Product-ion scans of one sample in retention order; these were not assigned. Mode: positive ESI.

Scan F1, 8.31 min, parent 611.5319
611.5348:999 609.3430:179 608.5189:79 608.4314:79 593.5351:190 445.2736:79 369.3135:79 352.2702:106 351.3021:146 345.1174:93 340.7456:100 284.8133:93 280.2523:90 249.0949:73 239.1123:131 226.0325:77 199.0443:110 184.1560:84 182.1129:84 159.0954:80 159.0534:93 137.1081:68 135.0927:75 119.0612:79 116.0618:159 116.0404:168 115.0591:449 113.1096:75

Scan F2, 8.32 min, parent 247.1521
247.1503:138 206.1217:60 189.0982:41 148.0632:48 125.0633:154 124.0610:999

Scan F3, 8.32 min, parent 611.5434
611.5388:999 609.3051:67 594.5454:76 559.4929:45 461.2557:54 417.1595:42 388.3258:42 373.2304:49 372.1027:50 369.3062:148 366.2993:59 365.3098:93 352.2730:191 351.2871:76 310.3044:43 309.2437:44 299.0542:71 268.9637:64 266.9868:43 252.0703:59 237.2014:48 193.1013:46 189.1090:49 188.0611:46 161.1073:42 115.0587:465 114.0332:52 95.0552:63

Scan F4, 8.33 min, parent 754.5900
752.5847:84 738.6049:130 736.5839:126 698.6143:104 697.5984:180 696.5889:458 695.5831:350 694.5817:999 678.5768:103 676.5704:268 647.5431:163 537.4640:141 454.2940:111 314.2641:99 313.2608:448 256.1980:142 255.1969:515 199.1277:84 173.1118:135 165.0677:88 162.1132:111 161.1106:194 161.0699:97 160.0916:101 159.0941:91 157.0802:83 147.0932:229 133.0746:100

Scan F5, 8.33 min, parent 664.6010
664.6070:999 662.5870:108 662.4879:250 662.4177:61 660.7508:58 656.4073:63 652.0368:57 650.6177:67 525.5009:84 524.4993:175 523.4708:156 464.3632:56 415.2625:53 383.3397:138 382.3372:492 380.3191:114 379.2893:75 366.3384:54 362.3142:80 268.2487:88 264.2559:53 262.2324:82 252.2549:77 230.9965:51 230.0743:53 95.0548:122 85.0705:51 84.0491:111

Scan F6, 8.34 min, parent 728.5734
725.5262:254 725.4894:148 710.5681:354 685.4321:142 670.5618:248 669.5677:272 668.5634:999 651.5480:391 650.5364:133 622.5231:209 621.5220:309 512.4720:148 416.2991:142 414.3116:157 394.3005:148 258.1457:142 255.1974:617 239.0790:160 198.9540:212 173.1111:206 165.0687:239 162.1154:197 161.1104:318 159.0943:290 149.1051:160 145.0799:242 119.0584:130 82.0307:212

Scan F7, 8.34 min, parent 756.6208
756.6157:542 754.6013:999 738.6035:40 737.5839:46 736.5884:96 697.5993:82 696.5876:168 695.5811:178 694.5807:349 678.5705:36 677.5600:40 676.5737:93 647.5490:41 539.4716:47 537.4671:80 455.2932:60 454.2896:93 313.2624:196 257.2096:38 256.2030:52 255.1950:223 178.1020:37 173.1122:49 161.1092:103 159.0950:44 147.0926:67 121.0364:48 119.0593:67

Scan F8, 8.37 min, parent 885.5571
885.5591:999 609.2697:58 608.2567:287 607.2534:729 606.2481:202 580.2626:50 579.2598:121 575.2332:32 549.2338:67 548.2333:300 547.2313:798 520.2367:66 519.2354:133 491.1984:25 476.2128:28 475.2062:46 474.1970:80 473.1883:37 461.1921:41 459.2092:30 447.2130:50 446.1990:36 445.2004:36 433.1939:31

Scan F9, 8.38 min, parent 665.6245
663.5941:167 663.4973:999 662.6004:447 662.4764:393 649.5576:157 644.5964:128 524.5001:730 523.4803:452 495.4839:144 441.3613:123 383.3450:229 382.3372:835 380.3164:252 366.3472:167 364.3399:141 353.2003:131 313.2738:151 312.2852:175 309.2663:162 191.0881:116 181.1060:128 162.9875:116 152.0618:136 149.1164:123 147.0900:139 140.0852:159 84.0501:221 80.9201:126

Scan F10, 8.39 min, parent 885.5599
885.5590:999 857.5634:42 609.2537:52 608.2572:179 607.2559:598 606.2469:152 580.2746:58 579.2570:120 549.2385:49 548.2373:265 547.2317:585 521.2377:20 520.2308:45 519.2372:90 510.2634:20 491.2355:18 476.2177:23 475.2063:63 474.1982:39 473.1920:64 447.2067:56 446.2122:33 445.1967:22 432.1862:21 431.1744:27

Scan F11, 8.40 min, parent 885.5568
885.5583:999 857.5635:31 609.2603:49 608.2609:231 607.2549:574 606.2426:165 580.2599:60 579.2562:153 575.2183:28 549.2393:46 548.2328:256 547.2314:789 520.2435:29 519.2310:97 506.2247:31 491.2372:27 476.2132:24 475.2082:64 474.2009:57 473.1878:47 447.2107:33 446.2020:67 445.1975:41

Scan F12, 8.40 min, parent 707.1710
707.1689:999 705.6193:118 705.4406:75 704.6309:101 704.5935:81 703.5900:86 659.5088:66 590.4669:63 567.5587:104 566.5447:199 554.4061:63 526.4465:83 489.8076:75 449.2108:66 381.1476:61 299.0644:83 278.2117:63 256.1368:61 226.9322:74 194.9852:75 191.0478:58 189.1443:63 159.0908:60 157.1057:72 154.9857:66 134.0888:93 123.0909:58 117.0633:58

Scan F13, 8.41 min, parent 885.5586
885.5604:999 858.5604:30 857.5681:51 609.2587:35 608.2580:212 607.2557:584 606.2439:150 580.2630:41 579.2585:123 549.2442:42 548.2349:256 547.2306:642 520.2346:38 519.2343:75 501.2298:20 487.2093:23 475.2074:56 474.1961:54 473.1924:70 446.1983:27 433.1934:21

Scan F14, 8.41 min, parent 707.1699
707.1722:999 705.6169:24 705.5106:40 704.6382:26 703.4892:26 694.5692:31 670.1547:26 660.4870:33 640.0364:25 566.5419:50 566.5004:24 565.3356:30 562.5108:23 552.7872:23 517.3666:28 401.2929:28 373.0985:35 371.0970:27 345.1494:31 321.2948:25 243.1525:27 237.0953:24 225.0280:30 211.0888:23 184.0497:28 177.1259:25 159.0902:27 149.0280:25

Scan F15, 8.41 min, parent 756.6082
756.6154:532 754.6035:999 738.6079:52 736.5895:77 698.6000:56 697.5987:90 696.5878:186 695.5795:295 694.5767:559 678.5901:126 677.5591:71 676.5684:137 649.5461:63 648.5388:63 647.5369:62 539.4850:91 454.2883:89 394.3073:65 313.2640:187 256.2030:66 255.1961:412 179.0841:57 173.1132:75 161.1098:113 161.0757:56 159.0946:128 147.0914:73 133.0769:57

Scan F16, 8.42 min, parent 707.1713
707.1716:999 705.5919:17 704.6310:27 704.5219:8 704.4814:12 703.5573:10 694.5730:26 568.5303:12 567.5492:15 566.5450:25 447.1111:20 431.0853:12 375.0880:8 373.0908:39 372.0963:8 371.0860:10 355.0752:9 299.0705:9 283.0336:13 281.0381:14 268.9888:8 255.1990:12 226.0273:11 225.0468:8 224.0486:11 194.9852:9 167.0334:9 133.0727:12

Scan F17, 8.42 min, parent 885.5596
885.5593:713 857.5658:36 609.2618:111 608.2539:229 607.2538:711 606.2474:230 580.2640:58 579.2573:144 549.2361:103 548.2352:385 547.2313:999 520.2386:53 519.2342:95 475.2083:39 474.2019:103 473.1931:44 447.2065:44 446.2033:44 445.1960:38

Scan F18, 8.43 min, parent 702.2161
699.5109:143 680.6064:187 566.5472:160 447.1155:224 445.1140:596 430.0867:211 429.0780:161 417.3213:154 416.3128:500 373.0863:235 372.0965:161 371.0948:999 359.0234:137 357.0639:156 356.0656:284 355.0596:631 341.2721:156 341.0065:156 299.0509:451 297.0714:180 282.0399:161 281.0376:497 266.9812:447 223.0462:383 208.0109:194 207.0164:422 163.9849:141 80.9160:137

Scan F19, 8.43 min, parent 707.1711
707.1713:999 705.6180:14 705.5681:16 705.5228:10 704.6338:14 704.6118:15 703.4876:9 694.5709:19 566.5551:21 534.5261:8 373.0871:25 372.0999:10 371.0949:21 361.0122:12 360.0219:8 358.0610:12 357.0600:12 355.0606:13 343.0014:11 282.0353:12 266.9852:11 225.0384:15 208.0193:10 194.9833:9 184.0499:10 177.0389:12 167.0340:9 147.0951:9

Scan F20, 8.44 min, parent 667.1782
665.6104:614 665.5239:160 665.4194:90 664.6010:999 664.4972:107 663.5948:79 663.5401:117 653.5676:92 525.5038:230 524.5019:203 523.4686:100 496.4619:83 463.3429:83 430.0789:91 429.0857:400 383.3421:217 382.3372:348 381.3197:76 380.3233:132 366.3415:192 359.0205:223 341.0075:88 299.2170:86 264.2513:73 225.0267:102 149.0225:96 145.0780:73 109.0704:87

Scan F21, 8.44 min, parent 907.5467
907.5430:529 903.7466:64 890.0629:65 873.7527:62 861.4199:60 812.6986:55 791.7689:55 786.4565:53 737.5460:54 705.6724:53 686.5206:57 679.6066:111 636.8868:54 630.2358:78 629.2321:168 597.2131:148 555.2297:104 554.2264:291 553.2227:999 525.2221:146 503.1781:51 406.2777:54 321.1912:57 247.1500:55 209.0685:53 207.1620:61 196.0895:62 181.1062:61

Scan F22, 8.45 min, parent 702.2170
699.6190:208 699.3460:279 698.5724:225 681.6084:320 680.5886:362 658.4684:308 578.5294:237 560.5149:258 520.5080:225 446.1118:258 417.3103:682 416.3085:999 371.0974:741 356.0645:450 355.0630:437 342.2873:325 341.2744:346 341.0029:212 323.2721:233 308.9525:208 299.0522:325 281.0345:370 266.9852:233 265.2334:225 233.1787:283 223.0474:479 207.0180:320 120.9404:212

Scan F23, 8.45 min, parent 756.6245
756.6148:570 754.6021:999 736.5941:148 697.6030:96 696.5922:366 695.5850:391 694.5758:535 679.5830:83 678.5861:135 677.5825:63 676.5648:172 648.5424:72 647.5353:108 314.2599:59 313.2601:132 257.2115:75 256.2047:97 255.1967:508 199.1284:76 179.0880:83 161.1120:197 159.0956:113 156.0830:59 149.1075:61 147.0952:96 135.0954:81 133.0772:72 121.0392:62

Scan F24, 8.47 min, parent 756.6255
756.6166:572 754.6015:999 738.6022:60 737.5984:47 736.5916:67 697.5947:74 696.5922:191 695.5798:138 694.5796:274 679.5840:46 678.5909:66 677.5801:41 647.5402:66 539.4760:67 538.4664:44 537.4727:61 454.2948:77 394.3039:33 314.2643:50 313.2617:165 256.1986:67 255.1954:268 185.1161:41 178.1013:44 161.1081:70 159.0952:44 147.0930:70 147.0575:45

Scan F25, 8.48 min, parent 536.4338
536.4370:999 534.5539:217 533.5315:146 478.3779:100 445.3716:363 444.3716:572 388.3071:116 311.1406:126 282.2613:119 282.2166:92 251.1647:100 199.1293:139 186.1180:112 176.1344:98 172.1050:119 171.0940:96 163.9926:121 159.1003:116 147.0903:121 145.0788:108 142.0014:299 141.0542:133 133.0730:133 121.0751:156 119.0592:114 107.0583:119 95.0570:126 83.0518:87

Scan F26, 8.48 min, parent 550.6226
550.6262:999 548.5598:128 547.5547:154 547.4995:41 547.3405:26 535.5486:48 532.5034:33 529.4108:26 502.4824:27 453.3138:30 439.3402:26 322.9433:27 317.2111:35 299.3387:42 298.3359:129 295.0991:28 294.2621:27 267.1079:35 261.0945:25 253.1276:30 247.1580:32 217.1108:33 209.0668:40 207.1537:30 203.0819:34 175.1368:26 145.0762:33 86.0328:29

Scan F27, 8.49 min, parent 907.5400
907.5412:517 891.4245:40 876.1283:41 864.5820:45 850.2772:49 787.4585:41 749.5217:43 630.2349:161 629.2277:161 618.4962:40 555.2268:103 554.2216:391 553.2191:999 552.2086:94 533.7490:53 526.2139:63 520.2626:44 489.4203:39 485.9410:55 441.3325:60 418.7209:44 404.2483:49 373.0148:54 286.9799:43 279.1639:60 198.0326:40 180.0844:40 145.1101:43

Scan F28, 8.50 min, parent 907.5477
907.5405:645 905.6435:75 904.6953:55 903.6940:52 790.5062:48 685.5919:47 679.8951:44 630.2273:123 629.2316:159 556.2241:51 555.2270:117 554.2199:394 553.2214:999 553.1255:73 552.2213:53 526.2232:64 525.2270:146 524.2212:71 523.2122:83 499.3575:51 486.3474:65 407.2419:48 374.2135:56 326.2650:47 267.0346:57 225.0554:47 214.1372:50 109.0715:58

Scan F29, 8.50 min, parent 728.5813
728.5867:999 726.5950:115 725.6367:122 725.5969:97 712.4977:104 710.5608:299 686.4489:130 669.5674:741 669.2328:90 668.5684:931 650.5518:219 621.5123:185 512.4587:106 511.4482:129 488.2774:92 469.2391:96 309.1161:96 283.1038:157 267.2027:85 255.1948:362 247.1619:96 215.1598:94 178.1048:181 161.1100:205 159.0917:179 137.0331:92 133.0594:84 88.0173:106

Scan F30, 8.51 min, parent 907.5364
907.5438:541 905.7378:68 904.7219:49 904.4666:61 902.1812:60 850.7208:52 821.0141:60 662.4465:73 630.2455:88 629.2482:118 628.2310:50 597.1995:53 569.4595:48 554.2212:436 553.2172:999 525.2205:167 524.2112:69 510.9964:52 412.3451:49 393.2023:67 329.1599:45 300.2513:47 266.9802:44 206.9899:47 190.8834:50 182.0646:47 174.1127:42 101.0301:52

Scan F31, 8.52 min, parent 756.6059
756.6153:700 754.6019:999 738.6049:55 737.5980:64 736.5865:75 698.6010:58 697.5941:88 696.5941:272 695.5881:214 694.5766:346 679.5922:39 678.5861:76 677.5792:49 676.5695:128 647.5405:44 537.4631:86 394.3038:52 313.2614:93 255.1961:400 187.1295:44 173.1111:58 161.1111:54 161.0762:61 147.0929:73 145.0768:48 140.0827:69 131.0598:42 121.0394:69

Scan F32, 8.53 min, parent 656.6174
656.6185:999 654.5291:71 654.4514:68 653.6108:71 653.5113:65 653.4612:86 639.6163:139 638.6053:361 637.5298:128 621.5928:97 620.6094:119 431.3124:63 413.2929:78 401.3346:74 385.1768:63 358.2744:121 309.2474:70 308.2456:239 300.2764:116 282.2640:254 268.2831:78 264.2560:127 252.2285:102 251.2185:93 163.0469:99 145.0379:139 137.1102:75 135.0933:68

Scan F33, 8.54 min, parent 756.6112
756.6125:835 754.6013:999 738.6016:82 736.5968:170 698.6079:70 697.5974:97 696.5927:348 695.5796:244 694.5805:608 679.5907:65 678.5827:167 676.5713:128 649.5552:98 648.5400:77 538.4623:53 537.4662:75 454.2928:61 394.3020:132 313.2635:214 256.1979:153 255.1954:553 178.1010:71 161.1082:88 148.0978:56 147.0931:127 145.0756:73 121.0392:51 119.0588:88

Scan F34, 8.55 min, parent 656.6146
656.6209:999 654.5771:262 654.4832:228 654.3555:151 653.5804:224 640.6136:160 639.6091:305 638.6097:477 638.4575:160 637.5077:185 621.5593:197 413.2865:160 381.3238:124 361.1521:127 357.2696:124 338.3122:167 330.2444:181 308.2478:335 300.2785:179 283.2540:129 282.2638:515 268.2805:127 265.2401:160 264.2496:174 254.2677:133 252.2599:131 179.0948:129 145.0355:120

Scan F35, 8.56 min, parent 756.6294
754.6016:999 739.6101:64 736.5837:87 697.5898:124 696.5913:296 695.5806:190 694.5754:480 678.5911:130 677.5698:127 676.5746:197 649.5553:91 648.5397:66 647.5322:98 537.4643:100 454.2891:62 394.3008:98 313.2638:188 282.2670:57 256.1981:180 255.1957:430 178.1037:112 173.1104:82 161.1096:99 161.0727:81 147.0939:99 145.0772:114 133.0772:86 121.0413:103

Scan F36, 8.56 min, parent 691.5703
691.5656:836 689.5657:274 689.4710:241 688.6303:189 688.4791:116 678.6085:202 678.5760:272 676.5660:186 553.5370:378 552.5383:999 549.4862:163 534.5223:150 524.4745:106 520.4979:140 464.3590:124 463.3500:388 411.3455:104 363.2662:104 301.1967:114 265.2509:181 255.1928:135 248.2251:114 190.9681:116 189.1422:160 179.0532:124 161.1093:241 136.0494:124 80.9174:217

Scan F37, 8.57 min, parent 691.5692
691.5635:999 689.4536:97 688.7033:82 688.5297:85 688.4853:141 678.5849:273 676.5663:149 554.5309:97 553.5303:291 552.5348:562 550.5187:243 520.4968:144 492.9922:110 463.3523:325 435.1588:80 418.3141:82 415.1393:94 414.3342:107 414.2961:127 266.2706:97 255.1954:371 243.2048:82 233.0933:79 225.1447:97 161.1102:115 147.0929:90 123.0586:79 80.9154:234

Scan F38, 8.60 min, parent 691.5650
691.5628:999 689.5529:169 688.6336:61 688.5472:67 678.5801:142 656.5067:67 553.5342:159 552.5348:506 550.5414:74 524.3475:75 518.4328:83 464.3497:375 463.3545:444 428.9656:63 387.1962:61 369.3361:75 344.2029:72 314.1642:70 280.3359:74 265.2550:78 256.2160:72 226.0434:63 225.1488:92 180.0831:70 147.0945:63 140.0833:72 134.0800:69 121.0790:98

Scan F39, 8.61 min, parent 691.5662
691.5672:999 689.5770:66 689.5277:54 689.2272:63 688.6475:54 688.5343:82 678.5873:189 676.5745:91 672.5903:45 672.1209:51 553.5386:98 552.5341:312 550.5349:83 475.7892:47 464.3522:126 463.3498:140 414.3007:64 389.2762:49 307.1411:61 306.2713:97 255.1976:166 206.1174:48 194.9836:52 185.0471:44 166.1623:46 161.1099:54 147.0943:63 136.0497:65

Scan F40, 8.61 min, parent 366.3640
366.3651:999 364.1567:72 333.1832:81 318.8771:84 307.2580:138 285.2841:66 284.2788:894 283.1619:102 280.1383:96 277.1345:93 266.0740:81 265.0899:84 225.0760:72 200.1342:87 197.0965:60 197.0524:102 193.0678:69 185.8689:93 185.0571:126 169.0287:120 167.1568:99 167.0964:108 123.0502:108 123.0147:96 121.0344:78 112.0239:72 95.0187:78 80.9152:120

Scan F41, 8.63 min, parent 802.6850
802.6761:163 800.6143:96 799.3384:99 758.9961:80 686.5107:102 642.6340:132 641.6406:398 640.6223:999 637.5142:244 635.4995:126 624.6553:92 623.6304:237 622.6130:762 539.5269:71 538.5194:189 521.5151:90 467.2355:68 466.2953:148 407.3611:68 358.3522:75 284.2826:377 277.0837:70 266.2729:166 233.1585:74 221.0636:93 201.1369:68 193.1450:86 145.0238:90

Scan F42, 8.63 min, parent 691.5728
691.5637:999 689.7010:52 689.6370:49 689.5374:85 688.7164:50 688.6429:45 688.4683:60 678.5831:156 676.6440:63 676.5771:75 660.5093:46 641.9222:45 554.5381:56 553.5370:54 552.5354:171 550.5093:60 548.5067:54 464.3471:120 463.3499:237 414.2940:55 397.3285:48 326.2956:49 306.2676:50 215.1570:49 195.7883:62 194.9864:77 173.1182:53 80.9165:60

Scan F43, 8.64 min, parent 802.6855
800.6038:61 800.5635:71 800.3828:76 799.2057:58 782.5539:59 663.5450:71 642.6410:51 641.6237:689 640.6230:999 637.5079:197 623.6133:201 622.6182:406 605.4172:56 604.5992:52 574.0143:52 539.5350:68 539.5089:56 538.5142:143 466.2918:128 361.0697:52 356.3508:112 287.2971:52 284.2813:236 266.2691:204 254.2674:66 204.0713:52 185.1116:87 107.9393:50

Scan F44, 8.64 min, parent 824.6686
824.6683:999 822.6278:58 821.6253:102 821.5745:62 808.6616:102 783.7827:72 759.4229:61 666.6387:172 662.4726:56 649.6226:117 648.6364:114 646.5997:65 625.5056:67 571.5038:55 560.4940:62 536.2473:57 393.2120:77 382.3597:60 359.1804:67 351.1687:57 331.1748:58 285.2926:78 262.2327:58 237.1533:61 221.0557:57 174.1147:55 125.1028:63 80.9166:61

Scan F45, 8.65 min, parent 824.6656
824.6664:999 822.7024:106 822.6456:99 821.6127:88 709.5880:62 678.5948:85 667.6664:60 666.6274:106 655.4930:60 650.6303:156 649.6342:71 648.6235:155 580.9639:53 518.8642:67 502.3779:55 449.2472:62 401.2055:53 301.0087:58 281.1438:63 266.2687:108 262.2376:62 243.1543:58 204.0712:55 197.1161:69 189.0655:52 184.8651:60 155.0481:81 80.9217:52

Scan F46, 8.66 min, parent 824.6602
824.6626:999 822.6276:62 822.5822:64 822.5121:94 809.7191:73 809.6799:71 808.6737:101 806.1343:97 780.0273:65 678.5844:70 666.6387:153 663.5015:67 663.4372:89 578.5243:70 486.3272:100 454.9572:67 293.9811:85 267.2697:61 263.2404:88 262.2430:124 251.2322:64 251.0144:62 233.0208:62 228.9873:62 223.0753:98 191.1245:62 191.0814:64 134.0703:73

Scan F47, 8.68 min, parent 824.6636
824.6602:999 821.6249:133 820.6862:60 809.6836:58 808.7275:58 808.4069:67 766.5084:127 666.6398:246 655.5206:77 648.6364:104 621.9142:79 595.2759:60 583.2848:58 560.5084:106 431.3558:60 394.7559:57 355.1491:65 307.1246:64 284.2753:91 278.2711:57 266.2639:74 263.2324:68 262.2364:173 211.0764:55 201.0256:65 199.8876:57 175.1129:89 75.0111:73

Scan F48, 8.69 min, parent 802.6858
802.6803:144 800.6757:114 799.5640:116 782.6395:112 662.4778:123 654.6821:108 641.6245:827 640.6230:941 637.5176:215 624.6093:140 623.6249:480 622.6188:999 554.9845:110 540.5078:123 539.5239:269 356.3406:187 327.2128:123 302.2966:202 285.2809:116 284.2762:190 283.0071:181 266.2672:226 217.0997:230 205.1762:129 125.9938:108 115.0489:151 111.0587:108 108.0546:114

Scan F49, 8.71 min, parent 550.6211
550.6274:999 548.5588:182 548.4742:37 548.4412:39 547.5530:206 547.2450:43 524.5376:36 472.3629:66 464.3637:30 451.2323:33 298.3353:83 295.2360:28 295.1441:39 278.1335:30 268.2850:32 237.1328:27 237.0958:38 235.1640:30 225.1434:33 197.1078:36 193.1465:32 191.0859:27 190.1507:28 144.0753:34 138.0027:27 137.1033:44 137.0347:30 133.0830:37

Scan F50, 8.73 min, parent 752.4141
750.6182:149 749.6055:248 738.5956:140 737.5906:124 736.5892:249 712.3814:138 711.3837:455 710.3833:330 709.3859:793 697.6088:121 696.5961:495 695.5846:437 694.5811:999 693.3483:107 678.5737:118 677.5795:103 676.5621:175 647.5444:142 539.4805:110 537.4609:193 353.2238:122 313.2622:253 255.1962:733 161.1122:108 149.1093:123 147.0920:141 145.0782:111 133.0791:149

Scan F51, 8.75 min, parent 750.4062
748.6177:93 736.5925:91 712.3905:179 711.3821:411 710.3821:398 709.3809:999 696.5926:79 695.5835:135 695.3502:90 694.5848:331 694.3440:94 693.3407:142 677.5779:158 676.5685:228 647.5297:94 537.4605:79 467.3167:75 466.2951:113 464.2808:79 331.1313:68 313.2634:91 256.2008:131 255.1938:336 219.0759:88 198.0986:71 165.0719:72 161.1109:185 80.9159:85

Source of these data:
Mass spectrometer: maXis
Run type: blank
Dataset: 20200205 FecalKit LCMS Evaluation
Tags: fecal, swabs
